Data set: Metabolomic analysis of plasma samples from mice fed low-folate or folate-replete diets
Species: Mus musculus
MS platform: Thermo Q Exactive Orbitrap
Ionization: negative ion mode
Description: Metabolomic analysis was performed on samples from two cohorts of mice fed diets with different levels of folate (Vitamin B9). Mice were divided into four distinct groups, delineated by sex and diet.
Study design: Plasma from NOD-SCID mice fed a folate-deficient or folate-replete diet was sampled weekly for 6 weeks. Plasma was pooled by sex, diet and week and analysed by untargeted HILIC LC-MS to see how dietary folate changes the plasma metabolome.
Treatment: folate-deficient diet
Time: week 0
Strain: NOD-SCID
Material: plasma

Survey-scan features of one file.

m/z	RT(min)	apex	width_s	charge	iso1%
329.088	9.29	2.4e5	7	-	-
459.170	9.29	1.9e5	7	1	25
333.051	9.29	1.2e5	8	-	-
101.072	9.29	7.7e4	9	-	-
229.072	9.29	7.6e4	12	-	-
457.168	9.29	7.0e4	9	-	-
265.148	9.29	5.9e4	24	-	-
329.079	9.29	5.8e4	5	-	-
332.115	9.29	5.4e4	6	-	-
100.041	9.29	4.8e4	31	-	-
497.139	9.29	4.7e4	5	-	-
382.049	9.31	4.1e5	9	-	-
79.957	9.31	2.5e5	5	-	-
281.028	9.31	2.2e5	9	-	-
276.064	9.31	1.7e5	8	-	-
202.073	9.31	1.6e5	13	-	-
223.109	9.31	1.2e5	10	-	-
902.627	9.31	8.4e4	7	-	-
95.976	9.31	8.0e4	7	-	-
183.018	9.31	6.7e4	13	-	-
158.046	9.31	6.2e4	9	-	-
457.130	9.31	5.7e4	6	-	-
250.145	9.31	5.3e4	100	-	-
524.201	9.31	5.1e4	6	-	-
365.136	9.31	4.8e4	7	-	-
833.522	9.31	4.4e4	12	-	-
146.059	9.33	4.9e5	12	-	-
319.028	9.33	3.5e5	8	-	-
124.002	9.33	2.4e5	6	-	-
125.036	9.33	2.1e5	14	-	-
460.110	9.33	1.9e5	8	-	-
129.039	9.33	1.9e5	13	-	-
170.046	9.33	1.3e5	14	-	-
438.985	9.33	1.2e5	13	-	-
308.033	9.33	1.1e5	6	-	-
514.102	9.33	9.0e4	6	-	-
291.132	9.33	8.9e4	7	-	-
181.966	9.33	8.4e4	6	-	-
217.072	9.33	7.3e4	64	-	-
319.079	9.33	6.6e4	8	-	-
201.020	9.33	5.4e4	9	-	-
503.146	9.33	4.9e4	10	-	-
243.018	9.33	4.3e4	6	-	-
145.098	9.35	4.6e5	10	-	-
145.057	9.35	4.0e5	13	-	-
124.003	9.35	3.4e5	6	-	-
286.061	9.35	3.3e5	9	-	-
335.096	9.35	3.1e5	27	-	-
432.130	9.35	3.0e5	8	-	-
142.999	9.35	2.4e5	12	-	-
458.127	9.35	2.1e5	8	-	-
487.179	9.35	1.7e5	10	-	-
492.120	9.35	1.5e5	9	-	-
438.116	9.35	1.2e5	7	-	-
166.018	9.35	1.0e5	7	-	-
607.108	9.35	6.5e4	9	-	-
145.043	9.35	6.5e4	7	-	-
280.237	9.35	4.8e4	87	-	-
318.096	9.35	4.5e4	9	-	-
128.049	9.35	4.1e4	9	-	-
321.081	9.37	5.0e5	15	-	-
174.017	9.37	1.9e5	14	-	-
439.056	9.37	1.7e5	8	-	-
307.068	9.37	7.4e4	12	-	-
168.016	9.37	6.6e4	10	-	-
482.093	9.37	6.5e4	8	-	-
337.090	9.37	5.3e4	7	-	-
259.013	9.37	4.9e4	12	-	-
304.071	9.39	4.4e5	19	-	-
124.043	9.39	2.4e5	7	-	-
124.014	9.39	2.3e5	15	-	-
273.000	9.39	2.0e5	21	-	-
417.061	9.39	1.4e5	5	-	-
434.125	9.39	1.3e5	7	-	-
870.593	9.39	1.2e5	209	-	-
270.077	9.39	9.6e4	9	-	-
195.056	9.39	4.6e4	9	-	-
202.036	9.39	4.4e4	15	-	-
398.004	9.39	4.0e4	14	-	-
418.001	9.41	2.1e5	19	-	-
147.067	9.41	1.9e5	7	-	-
316.035	9.41	7.6e4	13	-	-
379.083	9.41	6.0e4	23	-	-
433.039	9.41	5.3e4	7	-	-
128.008	9.41	4.2e4	12	-	-
558.990	9.41	4.1e4	6	-	-
87.045	9.43	2.9e5	13	-	-
771.069	9.43	2.1e5	13	-	-
239.141	9.43	1.2e5	80	-	-
793.048	9.43	9.5e4	12	-	-
843.565	9.43	8.0e4	35	-	-
165.092	9.43	7.3e4	87	-	-
313.120	9.43	6.1e4	8	-	-
311.110	9.43	6.1e4	15	-	-
336.142	9.43	5.8e4	9	-	-
175.025	9.45	3.6e5	19	-	-
624.069	9.45	2.9e5	10	1	19
127.898	9.45	2.7e5	90	-	-
251.018	9.45	2.1e5	12	-	-
218.067	9.45	1.1e5	10	-	-
896.083	9.45	1.1e5	12	-	-
523.030	9.45	8.5e4	13	-	-
881.575	9.45	5.8e4	21	-	-
485.026	9.45	5.8e4	12	-	-
305.075	9.45	5.3e4	10	-	-
111.020	9.45	5.0e4	21	-	-
336.099	9.45	4.4e4	20	-	-
185.082	9.45	4.3e4	78	-	-
124.003	9.47	5.1e5	14	-	-
124.045	9.47	1.9e5	10	-	-
377.086	9.47	1.8e5	20	-	-
543.017	9.47	1.5e5	15	-	-
123.997	9.47	1.0e5	9	-	-
259.057	9.47	9.8e4	9	-	-
461.157	9.47	7.6e4	10	-	-
999.115	9.47	6.0e4	7	-	-
918.061	9.47	6.0e4	10	-	-
361.093	9.47	4.8e4	10	-	-
95.025	9.47	4.4e4	15	-	-
127.040	9.47	4.2e4	68	-	-
124.011	9.48	5.2e5	5	-	-
125.005	9.48	2.6e5	22	-	-
749.087	9.48	2.5e5	10	1	24
113.036	9.48	2.1e5	15	-	-
486.022	9.48	2.1e5	17	1	19
286.978	9.48	2.1e5	20	-	-
396.007	9.48	1.5e5	16	-	-
257.078	9.48	1.1e5	12	-	-
374.037	9.48	1.0e5	10	-	-
396.019	9.48	1.0e5	14	-	-
898.078	9.48	6.3e4	8	-	-
773.063	9.48	6.3e4	12	-	-
178.816	9.48	6.1e4	7	-	-
170.119	9.48	5.1e4	123	-	-
587.129	9.48	4.7e4	12	-	-
357.940	9.48	4.1e4	26	-	-
122.003	9.50	3.9e5	10	-	-
173.046	9.50	2.4e5	27	-	-
874.101	9.50	1.8e5	10	1	26
646.052	9.50	1.6e5	12	-	-
199.007	9.50	1.1e5	15	-	-
408.045	9.50	8.3e4	14	-	-
119.050	9.50	7.2e4	14	-	-
122.505	9.50	5.7e4	7	-	-
236.078	9.50	5.6e4	9	-	-
537.007	9.50	5.3e4	9	-	-
127.077	9.50	4.7e4	74	-	-
370.028	9.52	4.0e5	10	1	16
521.034	9.52	4.0e5	13	1	14
272.008	9.52	9.0e4	22	-	-
250.026	9.52	8.9e4	12	-	-
411.984	9.52	8.7e4	14	-	-
391.103	9.52	7.5e4	9	-	-
121.066	9.52	6.9e4	21	-	-
909.604	9.52	4.5e4	16	-	-
648.047	9.52	4.4e4	10	-	-
77.970	9.52	4.0e4	20	-	-
115.004	9.54	1.7e5	16	-	-
401.947	9.54	1.6e5	12	1	22
200.015	9.54	1.5e5	12	-	-
193.036	9.54	9.7e4	27	-	-
266.089	9.54	8.1e4	9	-	-
123.057	9.54	6.7e4	49	-	-
196.029	9.54	5.9e4	9	-	-
299.970	9.54	5.7e4	23	-	-
468.119	9.54	5.5e4	15	-	-
124.019	9.54	5.5e4	9	-	-
668.032	9.54	5.4e4	13	-	-
409.100	9.54	5.0e4	22	-	-
232.083	9.54	4.6e4	12	-	-
868.573	9.54	4.4e4	40	-	-
392.010	9.56	8.8e4	14	-	-
261.109	9.56	6.5e4	11	-	-
193.051	9.56	5.3e4	16	-	-
168.837	9.58	3.4e5	15	-	-
202.120	9.58	1.1e5	19	-	-
479.924	9.58	1.0e5	16	-	-
227.794	9.58	9.1e4	66	-	-
564.999	9.58	7.6e4	7	-	-
293.082	9.58	6.0e4	11	-	-
114.902	9.58	5.8e4	23	-	-
289.002	9.58	4.9e4	10	-	-
433.975	9.58	4.3e4	15	-	-
297.973	9.60	5.4e5	22	-	-
225.796	9.60	3.4e5	90	-	-
164.000	9.60	1.5e5	19	-	-
220.808	9.60	8.2e4	12	-	-
176.827	9.60	6.5e4	9	-	-
298.973	9.60	5.9e4	27	-	-
458.180	9.60	4.6e4	9	-	-
375.951	9.62	4.6e5	19	1	21
221.801	9.62	4.3e5	82	1	11
222.044	9.62	1.3e5	12	-	-
174.829	9.62	1.1e5	12	-	-
170.046	9.62	1.0e5	18	-	-
278.043	9.62	9.5e4	12	-	-
453.928	9.62	7.3e4	16	-	-
419.958	9.62	7.1e4	13	-	-
206.011	9.62	6.8e4	15	-	-
310.997	9.62	5.6e4	13	-	-
